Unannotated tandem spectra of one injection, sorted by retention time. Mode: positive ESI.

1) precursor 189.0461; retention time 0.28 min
idx,m/z,Height %
1,101.019,100
2,119.030,66
3,83.009,50
4,129.014,31
5,137.040,29
6,147.025,24
7,111.014,18
8,103.017,14
9,121.027,12
10,84.081,12
11,85.025,11
12,102.020,11
13,120.030,7
14,165.033,6

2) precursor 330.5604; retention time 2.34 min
idx,m/z,Height %
1,162.054,100
2,264.017,27
3,246.007,23
4,282.027,22
5,202.017,17
6,208.059,14
7,163.057,10
8,220.028,8
9,238.038,7
10,268.190,6
11,84.081,6
12,130.086,6
13,144.045,6
14,218.012,5

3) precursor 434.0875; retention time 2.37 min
idx,m/z,Height %
1,230.042,100
2,162.055,32
3,208.060,12
4,282.028,11
5,264.018,10
6,246.007,9
7,231.046,9
8,190.050,5
9,163.058,4

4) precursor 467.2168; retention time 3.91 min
idx,m/z,Height %
1,156.077,100
2,110.071,50
3,467.218,33
4,120.082,26
5,263.141,9
6,465.240,8
7,450.304,8
8,136.073,7
9,121.102,7
10,86.097,7
11,451.290,7
12,129.102,6
13,157.079,6
14,187.138,6

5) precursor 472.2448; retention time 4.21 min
idx,m/z,Height %
1,180.102,100
2,347.160,21
3,303.170,18
4,181.105,11
5,168.065,9
6,124.075,6
7,348.163,5

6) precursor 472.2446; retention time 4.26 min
idx,m/z,Height %
1,180.102,100
2,347.160,19
3,303.170,12
4,181.105,11
5,168.065,7
6,348.164,4

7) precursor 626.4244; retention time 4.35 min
idx,m/z,Height %
1,623.031,100
2,624.032,28
3,327.168,23
4,626.421,19
5,541.009,12
6,227.174,7
7,298.211,6
8,467.241,5
9,466.234,5
10,115.087,5
11,478.994,5
12,622.028,5
13,513.342,5
14,559.019,4

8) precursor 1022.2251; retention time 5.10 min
idx,m/z,Height %
1,373.273,100
2,355.263,69
3,391.284,67
4,374.276,26
5,356.266,19
6,392.287,17
7,337.252,8
8,817.580,6
9,375.280,4

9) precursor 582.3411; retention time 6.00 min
idx,m/z,Height %
1,146.059,100
2,174.054,49
3,192.064,48
4,162.054,37
5,208.059,16
6,190.049,14
7,175.058,7
8,147.063,7
9,355.261,7
10,335.215,6
11,357.278,5
12,163.055,5
13,193.074,4
14,128.048,4

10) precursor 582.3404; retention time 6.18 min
idx,m/z,Height %
1,146.059,100
2,192.064,77
3,355.262,63
4,174.054,61
5,356.265,18
6,147.062,11
7,193.068,10
8,175.057,8
9,245.152,5
10,128.049,4

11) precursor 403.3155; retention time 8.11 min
idx,m/z,Height %
1,403.314,100
2,255.117,23
3,123.040,15
4,203.067,13
5,197.076,12
6,219.101,10
7,121.061,9
8,123.079,8
9,401.300,8
10,195.096,7
11,99.044,7
12,179.062,6
13,169.084,6
14,93.068,5

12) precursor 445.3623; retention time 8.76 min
idx,m/z,Height %
1,445.361,100
2,123.040,11
3,443.345,10
4,255.116,8
5,165.090,8
6,197.077,7
7,179.066,5
8,443.225,5
9,209.076,5
10,177.086,5
11,137.055,4
12,443.291,4
13,313.158,4
14,163.073,4

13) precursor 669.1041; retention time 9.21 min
idx,m/z,Height %
1,669.100,100
2,123.040,17
3,329.155,15
4,193.081,12
5,195.097,11
6,137.056,11
7,197.077,8
8,311.144,8
9,666.189,8
10,181.080,8
11,123.078,8
12,211.092,7
13,251.124,7
14,209.075,7

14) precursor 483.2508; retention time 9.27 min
idx,m/z,Height %
1,123.040,100
2,237.107,50
3,223.091,38
4,181.082,34
5,255.116,34
6,137.056,31
7,209.076,31
8,179.064,31
9,295.147,30
10,123.077,28
11,197.077,25
12,251.127,25
13,483.248,25
14,351.172,24

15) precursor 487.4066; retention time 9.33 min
idx,m/z,Height %
1,487.407,100
2,485.391,15
3,209.075,8
4,123.040,5
5,181.082,5
6,137.056,4
7,237.109,3
8,179.065,3
9,223.093,3
10,197.074,3
11,193.081,3
12,139.075,3
13,195.096,3
14,255.115,3

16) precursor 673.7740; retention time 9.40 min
idx,m/z,Height %
1,673.769,100
2,123.040,14
3,329.153,13
4,181.082,8
5,195.096,8
6,197.077,7
7,137.055,7
8,255.118,7
9,209.074,6
10,671.507,5
11,223.091,5
12,341.153,5
13,193.080,5
14,671.351,5

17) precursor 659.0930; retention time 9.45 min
idx,m/z,Height %
1,659.091,100
2,123.038,15
3,329.149,15
4,657.493,11
5,237.103,11
6,255.114,9
7,137.054,8
8,195.093,7
9,193.079,7
10,197.075,7
11,181.080,7
12,117.088,6
13,179.063,6
14,209.074,6

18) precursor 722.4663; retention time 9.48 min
idx,m/z,Height %
1,722.463,100
2,123.040,8
3,197.074,8
4,181.080,7
5,255.116,6
6,137.055,6
7,329.148,6
8,341.151,5
9,115.073,5
10,117.088,5
11,209.074,4
12,237.106,4
13,271.112,4
14,211.089,4

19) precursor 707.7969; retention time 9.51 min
idx,m/z,Height %
1,707.793,100
2,123.040,7
3,197.075,7
4,181.081,6
5,329.152,5
6,137.055,5
7,193.082,4
8,271.112,4
9,387.196,4
10,209.076,3
11,403.193,3
12,705.370,3
13,251.122,3
14,309.168,3

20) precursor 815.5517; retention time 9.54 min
idx,m/z,Height %
1,815.553,100
2,197.077,2
3,123.040,2
4,813.603,2
5,137.055,2
6,399.196,2
7,255.118,2
8,117.090,2
9,505.327,1
10,447.291,1
11,389.248,1
12,211.091,1
13,253.104,1
14,183.060,1

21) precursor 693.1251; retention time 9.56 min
idx,m/z,Height %
1,693.120,100
2,123.041,11
3,329.154,8
4,255.118,5
5,197.076,5
6,137.055,5
7,195.098,4
8,209.078,4
9,211.091,4
10,117.091,4
11,267.117,4
12,505.320,3
13,181.084,3
14,691.490,3

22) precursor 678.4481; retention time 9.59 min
idx,m/z,Height %
1,678.444,100
2,197.076,7
3,123.040,7
4,181.083,6
5,255.117,6
6,137.056,6
7,329.156,4
8,195.097,4
9,193.082,4
10,153.050,4
11,179.066,4
12,675.927,3
13,211.090,3
14,675.676,3

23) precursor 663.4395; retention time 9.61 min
idx,m/z,Height %
1,663.434,100
2,123.040,6
3,195.097,6
4,197.075,6
5,115.074,5
6,137.056,5
7,209.077,5
8,661.520,4
9,255.119,4
10,237.111,4
11,193.082,4
12,660.514,4
13,181.083,4
14,223.093,3

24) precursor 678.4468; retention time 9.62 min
idx,m/z,Height %
1,678.444,100
2,123.040,10
3,329.156,8
4,197.076,7
5,255.119,7
6,181.081,6
7,209.075,6
8,211.091,5
9,675.510,5
10,389.248,4
11,193.082,4
12,369.184,4
13,117.090,4
14,323.141,4

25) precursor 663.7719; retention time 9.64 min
idx,m/z,Height %
1,663.769,100
2,197.078,8
3,329.156,7
4,123.040,7
5,255.118,6
6,181.082,6
7,137.055,6
8,193.080,5
9,495.259,5
10,661.503,4
11,195.096,4
12,237.106,4
13,341.157,4
14,447.289,4

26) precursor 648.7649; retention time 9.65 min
idx,m/z,Height %
1,648.760,100
2,123.041,13
3,329.154,11
4,197.076,9
5,341.154,7
6,137.056,7
7,117.091,6
8,587.495,5
9,645.521,5
10,195.099,5
11,181.080,5
12,255.115,4
13,179.065,4
14,345.147,4

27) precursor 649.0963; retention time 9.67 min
idx,m/z,Height %
1,649.093,100
2,329.156,12
3,123.041,8
4,255.117,7
5,197.075,6
6,195.095,5
7,181.082,5
8,647.442,4
9,341.152,4
10,647.509,4
11,193.083,4
12,183.062,3
13,646.528,3
14,137.056,3

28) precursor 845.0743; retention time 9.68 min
idx,m/z,Height %
1,845.074,100
2,843.561,4
3,621.409,2
4,563.369,2
5,447.289,2
6,117.090,2
7,505.327,2
8,123.041,2
9,137.055,1
10,175.129,1
11,679.449,1
12,737.498,1
13,181.080,1
14,237.108,1

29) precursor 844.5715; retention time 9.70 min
idx,m/z,Height %
1,844.571,100
2,123.040,2
3,505.328,2
4,197.076,2
5,447.282,1
6,117.090,1
7,790.515,1
8,137.056,1
9,389.250,1
10,737.493,1
11,223.091,1
12,679.456,1
13,253.102,1
14,790.853,1

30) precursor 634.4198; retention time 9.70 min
idx,m/z,Height %
1,634.418,100
2,123.040,14
3,329.152,14
4,255.119,8
5,137.055,8
6,197.075,7
7,195.097,7
8,181.085,7
9,631.518,7
10,631.402,6
11,631.653,6
12,365.187,5
13,313.155,5
14,631.905,5

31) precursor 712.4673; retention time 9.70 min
idx,m/z,Height %
1,712.465,100
2,123.041,7
3,181.081,4
4,137.055,4
5,209.076,4
6,329.152,4
7,197.076,3
8,237.106,3
9,211.091,3
10,255.117,3
11,193.081,3
12,403.186,3
13,341.156,3
14,195.097,3

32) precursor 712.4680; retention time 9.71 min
idx,m/z,Height %
1,712.465,100
2,123.040,6
3,209.075,6
4,137.055,5
5,255.116,5
6,181.081,4
7,369.182,4
8,329.153,4
9,197.075,4
10,237.106,4
11,397.175,3
12,193.081,3
13,179.066,3
14,117.089,3

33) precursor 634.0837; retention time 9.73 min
idx,m/z,Height %
1,634.083,100
2,329.152,18
3,181.080,13
4,123.040,12
5,631.399,12
6,197.076,11
7,631.512,11
8,255.118,10
9,137.056,9
10,193.081,9
11,183.058,8
12,631.445,7
13,632.525,7
14,631.658,7

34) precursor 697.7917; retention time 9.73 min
idx,m/z,Height %
1,697.790,100
2,255.118,5
3,123.039,5
4,137.056,4
5,223.089,4
6,197.076,4
7,181.081,3
8,381.183,3
9,117.090,3
10,295.150,3
11,211.089,3
12,237.106,3
13,99.079,3
14,267.118,3

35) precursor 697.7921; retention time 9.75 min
idx,m/z,Height %
1,697.790,100
2,123.039,6
3,117.089,4
4,181.081,4
5,209.075,4
6,197.075,4
7,137.055,4
8,255.116,4
9,237.106,3
10,193.080,3
11,383.198,3
12,211.090,3
13,329.154,3
14,195.098,2

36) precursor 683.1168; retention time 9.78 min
idx,m/z,Height %
1,683.114,100
2,123.039,8
3,137.055,4
4,237.107,4
5,197.074,4
6,329.152,3
7,255.118,3
8,253.101,3
9,447.289,3
10,223.092,3
11,681.332,2
12,181.080,2
13,209.075,2
14,369.181,2

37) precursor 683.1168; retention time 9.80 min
idx,m/z,Height %
1,683.114,100
2,123.040,9
3,197.076,6
4,181.081,4
5,137.055,4
6,209.077,3
7,117.090,3
8,237.106,3
9,255.116,3
10,195.094,3
11,681.326,2
12,367.163,2
13,223.091,2
14,211.089,2

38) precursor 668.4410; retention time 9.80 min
idx,m/z,Height %
1,668.438,100
2,123.040,9
3,666.197,5
4,255.116,5
5,197.075,5
6,181.079,5
7,666.441,5
8,137.055,4
9,237.106,4
10,329.154,4
11,253.100,3
12,295.146,3
13,211.089,3
14,209.077,3

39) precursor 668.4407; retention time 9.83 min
idx,m/z,Height %
1,668.439,100
2,123.040,7
3,666.192,5
4,137.056,5
5,181.080,4
6,197.074,4
7,209.076,4
8,329.151,3
9,666.447,3
10,195.097,3
11,665.944,3
12,193.080,3
13,311.141,3
14,237.108,3

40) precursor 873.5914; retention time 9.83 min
idx,m/z,Height %
1,873.589,100
2,563.371,2
3,447.285,2
4,795.530,2
5,117.089,2
6,505.327,2
7,679.449,2
8,175.128,2
9,621.405,1
10,123.039,1
11,186.121,1
12,211.091,1
13,737.500,1
14,137.056,1

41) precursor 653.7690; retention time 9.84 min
idx,m/z,Height %
1,653.763,100
2,123.040,10
3,329.151,6
4,197.075,5
5,295.143,5
6,181.079,5
7,237.107,4
8,209.076,4
9,117.089,4
10,221.112,4
11,193.082,4
12,255.115,3
13,195.096,3
14,137.056,3

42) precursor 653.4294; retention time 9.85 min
idx,m/z,Height %
1,653.428,100
2,197.073,6
3,329.151,6
4,123.039,6
5,181.081,5
6,195.096,5
7,137.055,4
8,295.148,4
9,255.117,3
10,251.120,3
11,237.104,3
12,211.089,3
13,209.078,3
14,221.115,3

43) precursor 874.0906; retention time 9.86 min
idx,m/z,Height %
1,874.091,100
2,872.585,3
3,563.369,2
4,447.286,2
5,679.451,2
6,621.408,1
7,123.039,1
8,737.488,1
9,505.330,1
10,186.122,1
11,175.131,1
12,157.120,1
13,117.088,1
14,389.246,1

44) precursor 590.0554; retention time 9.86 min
idx,m/z,Height %
1,590.055,100
2,587.491,25
3,587.538,21
4,123.040,16
5,329.152,13
6,588.542,12
7,588.490,11
8,255.117,10
9,209.075,10
10,197.076,9
11,181.081,8
12,195.095,6
13,137.054,6
14,211.091,6

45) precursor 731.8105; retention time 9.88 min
idx,m/z,Height %
1,731.809,100
2,123.039,6
3,137.055,5
4,197.075,4
5,255.115,3
6,181.081,3
7,329.154,3
8,209.072,2
9,267.117,2
10,729.585,2
11,237.105,2
12,133.084,2
13,195.096,2
14,369.182,2

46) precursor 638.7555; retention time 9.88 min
idx,m/z,Height %
1,638.752,100
2,123.039,12
3,197.075,8
4,329.151,7
5,209.073,7
6,193.081,6
7,255.113,6
8,179.065,5
9,181.081,5
10,635.410,5
11,195.095,5
12,295.145,5
13,137.055,4
14,237.104,4

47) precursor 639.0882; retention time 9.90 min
idx,m/z,Height %
1,639.085,100
2,123.040,8
3,197.076,6
4,181.080,6
5,209.075,5
6,193.079,5
7,237.105,4
8,329.150,4
9,223.089,4
10,137.055,4
11,195.096,3
12,255.114,3
13,337.156,3
14,341.153,3

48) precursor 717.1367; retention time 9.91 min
idx,m/z,Height %
1,717.135,100
2,123.039,5
3,197.074,5
4,255.115,4
5,137.055,4
6,329.151,4
7,715.561,3
8,211.093,3
9,715.449,3
10,209.074,3
11,713.725,3
12,253.098,3
13,133.083,3
14,181.078,3

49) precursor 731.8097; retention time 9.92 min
idx,m/z,Height %
1,731.809,100
2,123.039,6
3,197.075,4
4,237.106,4
5,181.081,3
6,195.096,3
7,729.581,3
8,137.054,3
9,255.115,3
10,329.150,3
11,267.114,3
12,209.077,3
13,211.090,3
14,447.282,2

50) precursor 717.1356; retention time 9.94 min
idx,m/z,Height %
1,717.133,100
2,123.039,6
3,197.074,4
4,255.115,3
5,137.055,3
6,702.395,3
7,715.559,3
8,209.072,3
9,237.105,2
10,703.390,2
11,669.394,2
12,251.122,2
13,670.397,2
14,385.176,2

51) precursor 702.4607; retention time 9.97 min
idx,m/z,Height %
1,702.458,100
2,123.039,4
3,329.149,3
4,255.115,3
5,117.089,3
6,181.080,3
7,197.074,3
8,387.192,2
9,699.545,2
10,237.105,2
11,137.056,2
12,195.097,2
13,209.073,2
14,341.149,2

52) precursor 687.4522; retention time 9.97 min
idx,m/z,Height %
1,687.449,100
2,685.557,8
3,329.151,6
4,197.076,5
5,385.176,5
6,181.081,5
7,255.113,5
8,123.039,5
9,137.056,4
10,685.421,4
11,117.089,4
12,177.086,3
13,193.080,3
14,179.065,3

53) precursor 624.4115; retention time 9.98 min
idx,m/z,Height %
1,622.017,100
2,624.410,11
3,539.997,11
4,477.980,4

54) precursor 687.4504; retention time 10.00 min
idx,m/z,Height %
1,687.448,100
2,685.556,6
3,329.149,6
4,123.039,5
5,137.055,5
6,181.079,4
7,209.075,3
8,197.074,3
9,255.117,3
10,237.104,3
11,195.096,3
12,193.079,2
13,369.184,2
14,341.151,2

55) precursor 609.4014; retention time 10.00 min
idx,m/z,Height %
1,609.400,100
2,123.039,8
3,197.072,4
4,181.080,4
5,193.079,4
6,329.151,3
7,237.104,3
8,137.055,3
9,295.145,3
10,255.117,3
11,251.122,3
12,311.139,3
13,195.094,3
14,179.101,3

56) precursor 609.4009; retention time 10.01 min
idx,m/z,Height %
1,609.400,100
2,123.039,8
3,197.074,5
4,193.079,4
5,389.240,3
6,237.104,3
7,255.117,3
8,195.096,3
9,251.122,3
10,295.146,3
11,209.075,3
12,447.283,3
13,137.053,3
14,181.080,2

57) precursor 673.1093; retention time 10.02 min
idx,m/z,Height %
1,673.106,100
2,123.039,6
3,671.424,5
4,197.073,4
5,671.548,4
6,329.151,4
7,137.054,4
8,181.080,4
9,211.089,4
10,209.076,3
11,195.096,3
12,671.345,3
13,253.100,3
14,255.113,3

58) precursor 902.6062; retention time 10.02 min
idx,m/z,Height %
1,902.605,100
2,899.937,2
3,621.407,2
4,900.276,2
5,899.605,2
6,505.326,2
7,679.452,2
8,117.089,2
9,900.606,2
10,795.529,1
11,186.120,1
12,737.484,1
13,197.075,1
14,389.243,1

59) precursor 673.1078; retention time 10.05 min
idx,m/z,Height %
1,673.107,100
2,123.039,7
3,181.081,4
4,671.420,4
5,671.546,4
6,329.150,4
7,197.073,3
8,237.106,3
9,255.114,3
10,137.053,3
11,193.079,3
12,209.076,3
13,385.173,2
14,117.088,2

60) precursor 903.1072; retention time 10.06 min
idx,m/z,Height %
1,903.107,100
2,899.934,3
3,900.269,3
4,899.608,2
5,901.600,2
6,844.207,2
7,679.452,2
8,843.878,2
9,563.367,2
10,389.241,2
11,621.412,2
12,505.324,2
13,737.479,1
14,123.039,1

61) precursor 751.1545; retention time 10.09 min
idx,m/z,Height %
1,751.153,100
2,123.039,4
3,181.079,3
4,329.151,3
5,117.088,3
6,211.088,2
7,255.117,2
8,197.074,2
9,133.082,2
10,175.129,2
11,137.054,2
12,195.096,2
13,387.190,1
14,253.099,1

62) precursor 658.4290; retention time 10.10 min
idx,m/z,Height %
1,658.428,100
2,123.039,6
3,197.073,5
4,255.114,4
5,329.149,4
6,137.054,4
7,655.544,4
8,181.079,4
9,193.079,4
10,267.113,3
11,237.104,3
12,209.071,3
13,223.086,3
14,341.149,3

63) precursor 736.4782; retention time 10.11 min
idx,m/z,Height %
1,736.476,100
2,197.073,4
3,123.039,4
4,137.055,3
5,255.113,2
6,237.104,2
7,209.074,2
8,181.079,1
9,403.183,1
10,175.129,1
11,117.088,1
12,157.116,1
13,195.095,1
14,223.089,1

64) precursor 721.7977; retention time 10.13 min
idx,m/z,Height %
1,721.797,100
2,123.038,3
3,719.444,3
4,329.146,2
5,197.072,2
6,255.112,2
7,403.188,2
8,117.088,2
9,137.052,2
10,719.197,2
11,181.078,2
12,209.073,2
13,193.078,2
14,195.094,1

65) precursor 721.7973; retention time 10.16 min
idx,m/z,Height %
1,721.797,100
2,123.038,3
3,197.073,2
4,447.282,2
5,719.197,2
6,271.110,2
7,403.234,2
8,137.053,2
9,403.181,2
10,181.078,1
11,329.147,1
12,255.113,1
13,415.178,1
14,253.095,1

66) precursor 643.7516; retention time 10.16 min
idx,m/z,Height %
1,643.750,100
2,123.039,8
3,329.148,6
4,197.072,5
5,181.078,5
6,255.113,4
7,137.052,4
8,341.146,3
9,209.072,3
10,193.077,3
11,195.093,3
12,267.111,3
13,253.096,3
14,223.087,3

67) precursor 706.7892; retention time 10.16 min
idx,m/z,Height %
1,706.787,100
2,123.038,5
3,329.147,4
4,255.113,3
5,237.102,2
6,209.072,2
7,197.072,2
8,703.451,2
9,387.187,2
10,403.182,2
11,704.435,2
12,137.052,2
13,175.127,2
14,195.092,2

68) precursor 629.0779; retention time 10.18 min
idx,m/z,Height %
1,629.078,100
2,627.518,5
3,123.038,4
4,181.079,4
5,329.147,4
6,197.074,3
7,195.093,2
8,505.324,2
9,255.112,2
10,447.283,2
11,137.054,2
12,193.077,2
13,621.400,2
14,313.154,2

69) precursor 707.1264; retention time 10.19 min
idx,m/z,Height %
1,707.124,100
2,123.038,3
3,329.149,3
4,197.073,2
5,403.184,2
6,195.094,2
7,209.074,2
8,137.053,2
9,117.088,2
10,181.078,1
11,175.128,1
12,410.244,1
13,255.114,1
14,387.187,1

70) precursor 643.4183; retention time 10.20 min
idx,m/z,Height %
1,643.418,100
2,123.039,12
3,329.149,10
4,209.071,7
5,181.076,7
6,197.072,7
7,137.054,5
8,237.103,5
9,211.089,5
10,641.526,5
11,193.079,5
12,223.088,5
13,195.092,5
14,341.147,5

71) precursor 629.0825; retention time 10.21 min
idx,m/z,Height %
1,629.081,100
2,627.521,4
3,329.150,4
4,123.039,3
5,197.074,2
6,621.402,2
7,137.052,2
8,389.243,2
9,209.074,2
10,380.236,2
11,351.216,1
12,195.095,1
13,181.080,1
14,447.284,1

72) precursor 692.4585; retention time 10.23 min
idx,m/z,Height %
1,692.457,100
2,329.152,3
3,123.039,3
4,255.117,2
5,197.076,2
6,137.056,2
7,387.190,2
8,385.177,2
9,504.320,2
10,181.082,2
11,237.106,2
12,195.096,2
13,447.283,1
14,251.121,1

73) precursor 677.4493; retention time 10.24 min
idx,m/z,Height %
1,677.447,100
2,675.180,11
3,675.431,8
4,674.931,6
5,255.117,5
6,123.040,5
7,329.152,4
8,675.677,3
9,211.092,3
10,197.074,3
11,117.088,3
12,209.074,3
13,181.081,3
14,137.055,3

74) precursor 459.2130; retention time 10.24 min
idx,m/z,Height %
1,123.040,100
2,255.115,68
3,197.074,44
4,137.055,40
5,181.081,32
6,183.059,32
7,179.063,30
8,269.134,29
9,457.341,26
10,195.094,26
11,121.061,24
12,138.062,18
13,139.070,18
14,179.099,17

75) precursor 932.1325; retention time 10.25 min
idx,m/z,Height %
1,932.132,100
2,929.628,2
3,928.961,2
4,929.298,2
5,737.494,2
6,679.443,2
7,878.233,2
8,929.965,1
9,563.374,1
10,209.074,1
11,621.407,1
12,795.535,1
13,505.334,1
14,195.096,1

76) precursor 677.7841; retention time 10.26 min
idx,m/z,Height %
1,677.782,100
2,675.433,5
3,123.039,4
4,197.075,4
5,675.181,4
6,329.152,3
7,255.117,3
8,117.089,3
9,209.074,2
10,137.056,2
11,674.934,2
12,175.131,2
13,181.081,2
14,675.682,2

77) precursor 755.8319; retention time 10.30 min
idx,m/z,Height %
1,755.831,100
2,123.040,4
3,197.075,3
4,137.056,2
5,181.082,2
6,237.107,2
7,193.081,2
8,329.153,1
9,211.092,1
10,223.091,1
11,267.119,1
12,295.146,1
13,753.393,1
14,311.142,1

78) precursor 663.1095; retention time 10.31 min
idx,m/z,Height %
1,663.107,100
2,123.040,5
3,197.076,5
4,329.152,4
5,137.055,4
6,255.118,3
7,181.080,3
8,211.091,3
9,209.075,3
10,195.095,3
11,447.283,2
12,237.105,2
13,251.123,2
14,221.112,2

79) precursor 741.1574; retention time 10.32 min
idx,m/z,Height %
1,741.156,100
2,739.492,5
3,739.241,4
4,738.992,3
5,123.040,2
6,209.076,2
7,197.076,2
8,181.082,2
9,137.055,2
10,117.088,2
11,251.121,2
12,223.092,1
13,195.095,1
14,255.117,1

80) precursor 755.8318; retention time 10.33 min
idx,m/z,Height %
1,755.830,100
2,123.041,3
3,137.055,2
4,193.081,2
5,197.075,2
6,209.075,2
7,267.116,2
8,253.102,2
9,181.081,2
10,255.118,2
11,221.112,2
12,195.096,1
13,165.051,1
14,295.147,1

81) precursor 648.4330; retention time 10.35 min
idx,m/z,Height %
1,648.433,100
2,329.154,4
3,123.040,3
4,255.115,3
5,181.079,2
6,645.528,2
7,447.285,2
8,137.054,2
9,197.076,2
10,505.328,2
11,389.247,2
12,345.148,2
13,193.081,2
14,195.096,2

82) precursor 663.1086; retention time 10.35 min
idx,m/z,Height %
1,663.107,100
2,123.039,6
3,197.076,4
4,329.152,3
5,137.055,3
6,255.116,3
7,209.076,3
8,181.080,2
9,323.142,2
10,195.098,2
11,211.091,2
12,661.332,2
13,193.079,2
14,183.061,1

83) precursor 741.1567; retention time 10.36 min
idx,m/z,Height %
1,741.156,100
2,739.489,5
3,739.242,5
4,123.040,3
5,738.994,2
6,197.077,2
7,237.108,2
8,137.056,1
9,329.153,1
10,381.183,1
11,181.081,1
12,209.076,1
13,117.089,1
14,385.183,1

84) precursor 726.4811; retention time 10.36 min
idx,m/z,Height %
1,726.481,100
2,123.041,4
3,255.118,3
4,181.081,2
5,197.076,2
6,209.075,2
7,137.056,2
8,237.106,1
9,447.287,1
10,723.461,1
11,179.065,1
12,117.090,1
13,723.210,1
14,221.109,1

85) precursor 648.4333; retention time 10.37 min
idx,m/z,Height %
1,648.432,100
2,123.040,3
3,438.282,2
4,329.152,2
5,197.076,2
6,467.304,2
7,137.055,2
8,409.262,1
9,255.118,1
10,237.106,1
11,389.248,1
12,447.289,1
13,380.241,1
14,211.089,1

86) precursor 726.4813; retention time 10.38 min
idx,m/z,Height %
1,726.481,100
2,123.040,3
3,181.079,2
4,197.075,2
5,329.155,2
6,209.076,1
7,295.150,1
8,685.430,1
9,251.121,1
10,255.117,1
11,165.050,1
12,385.177,1
13,211.091,1
14,223.093,1

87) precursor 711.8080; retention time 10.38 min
idx,m/z,Height %
1,711.805,100
2,123.040,4
3,209.074,3
4,329.154,3
5,181.081,3
6,195.097,3
7,211.090,2
8,255.117,2
9,137.055,2
10,197.074,2
11,193.079,2
12,237.106,2
13,223.090,2
14,175.129,2

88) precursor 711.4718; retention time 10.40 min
idx,m/z,Height %
1,711.471,100
2,123.040,3
3,329.153,3
4,137.055,2
5,255.115,2
6,211.092,2
7,237.106,2
8,197.075,2
9,209.077,2
10,195.096,2
11,117.089,2
12,709.328,2
13,175.131,2
14,387.192,2

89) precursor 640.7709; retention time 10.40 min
idx,m/z,Height %
1,447.289,100
2,380.241,94
3,438.282,92
4,409.261,79
5,467.300,76
6,389.247,57
7,181.080,56
8,467.806,53
9,505.331,48
10,117.089,46
11,409.764,45
12,123.039,44
13,371.234,42
14,237.107,41

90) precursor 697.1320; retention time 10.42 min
idx,m/z,Height %
1,697.130,100
2,197.076,3
3,123.040,3
4,209.073,3
5,329.153,2
6,181.081,2
7,117.089,2
8,195.096,2
9,237.106,2
10,211.091,2
11,137.054,2
12,223.091,2
13,648.430,2
14,267.116,2

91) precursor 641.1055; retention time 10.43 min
idx,m/z,Height %
1,123.040,100
2,467.303,95
3,447.290,80
4,409.260,65
5,389.248,64
6,438.283,64
7,329.154,60
8,438.785,55
9,197.075,53
10,209.075,49
11,117.089,49
12,237.108,49
13,181.081,47
14,255.117,45

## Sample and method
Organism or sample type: Mus musculus
Mass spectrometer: maXis
Study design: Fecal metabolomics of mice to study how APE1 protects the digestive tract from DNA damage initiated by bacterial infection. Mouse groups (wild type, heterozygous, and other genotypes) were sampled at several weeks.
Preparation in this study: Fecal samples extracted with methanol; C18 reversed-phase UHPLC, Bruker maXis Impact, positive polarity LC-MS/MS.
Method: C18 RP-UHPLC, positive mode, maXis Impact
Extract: methanol
Material: feces
Study: SEED Mouse Fecal
Keywords: mouse, fecal, SEED
